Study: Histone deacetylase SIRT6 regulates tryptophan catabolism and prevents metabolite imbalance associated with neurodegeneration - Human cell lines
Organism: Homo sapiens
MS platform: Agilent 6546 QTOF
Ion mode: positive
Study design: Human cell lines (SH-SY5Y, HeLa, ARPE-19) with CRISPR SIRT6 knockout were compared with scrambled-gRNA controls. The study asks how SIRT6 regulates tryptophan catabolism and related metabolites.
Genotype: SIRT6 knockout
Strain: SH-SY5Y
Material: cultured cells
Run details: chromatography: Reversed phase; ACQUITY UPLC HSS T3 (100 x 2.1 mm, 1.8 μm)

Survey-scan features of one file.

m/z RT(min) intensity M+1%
329.005 12.27 3.8e4 -
764.939 12.27 2.2e4 -
919.492 12.29 1.5e5 -
925.004 12.29 6.7e4 31
692.918 12.29 6.1e4 -
547.371 12.29 5.4e4 -
311.185 12.29 4.8e4 -
333.167 12.29 4.2e4 -
356.243 12.29 3.8e4 -
374.062 12.29 3.6e4 -
372.065 12.29 3.5e4 -
204.086 12.31 2.5e4 -
221.153 12.31 2.2e4 -
607.996 12.31 2.2e4 -
949.457 12.31 1.9e4 -
242.284 12.33 1.3e5 18
89.008 12.33 5.6e4 -
228.196 12.33 5.0e4 -
367.209 12.33 3.7e4 -
243.207 12.33 2.6e4 -
209.153 12.33 2.3e4 -
302.305 12.33 2.0e4 -
265.188 12.33 1.9e4 -
924.502 12.36 6.9e4 -
640.227 12.40 4.5e4 31
706.934 12.40 2.1e4 -
497.333 12.42 1.0e5 -
493.338 12.42 8.7e4 -
256.300 12.42 5.9e4 19
507.353 12.42 5.9e4 -
237.106 12.42 5.5e4 -
628.397 12.42 4.7e4 -
515.320 12.42 4.5e4 -
449.348 12.42 3.3e4 -
607.661 12.42 3.2e4 -
228.120 12.42 2.4e4 -
591.379 12.46 2.2e4 -
911.490 12.48 8.9e4 -
307.248 12.48 4.4e4 -
324.274 12.48 3.1e4 -
329.230 12.50 1.5e5 21
938.457 12.50 2.9e4 79
947.953 12.50 2.8e4 93
945.506 12.50 2.0e4 -
792.918 12.52 4.8e4 -
437.193 12.54 7.1e4 -
432.237 12.54 6.9e4 -
415.212 12.54 3.0e4 -
460.269 12.56 1.4e5 32
213.148 12.59 5.9e4 -
195.138 12.59 4.0e4 -
947.452 12.59 3.0e4 -
368.144 12.59 1.8e4 -
788.963 12.61 7.5e4 -
921.980 12.61 2.6e4 -
323.146 12.63 1.1e5 16
112.018 12.63 9.3e4 -
336.141 12.63 7.5e4 -
359.217 12.63 5.1e4 -
318.191 12.63 2.9e4 -
346.222 12.63 2.1e4 -
83.085 12.63 1.9e4 -
69.994 12.65 3.8e4 -
803.906 12.65 2.3e4 56
310.235 12.67 1.3e5 -
330.336 12.67 3.6e4 -
535.273 12.67 2.2e4 42
300.289 12.69 1.2e5 25
295.190 12.69 7.1e4 -
227.212 12.69 6.4e4 -
91.008 12.69 5.8e4 -
223.988 12.69 2.0e4 -
153.127 12.71 1.1e5 -
135.117 12.71 7.1e4 -
250.216 12.71 3.6e4 -
291.243 12.71 3.2e4 -
285.203 12.73 1.2e5 -
200.201 12.73 7.2e4 -
286.310 12.73 5.5e4 23
308.279 12.73 3.6e4 -
91.039 12.73 2.5e4 -
225.148 12.73 2.2e4 -
241.177 12.75 8.4e4 -
801.904 12.75 7.5e4 81
329.230 12.75 2.8e4 -
534.939 12.75 2.6e4 -
948.953 12.75 1.9e4 -
186.981 12.79 6.4e4 -
92.006 12.79 3.8e4 -
328.357 12.79 3.5e4 -
938.958 12.79 2.5e4 -
815.920 12.79 2.1e4 -
242.284 12.84 6.7e4 21
257.115 12.84 3.0e4 -
280.190 12.84 3.0e4 -
235.133 12.84 2.7e4 -
328.321 12.86 5.8e4 -
198.185 12.90 4.2e4 -
535.606 12.90 1.9e4 -
197.153 12.92 4.9e4 -
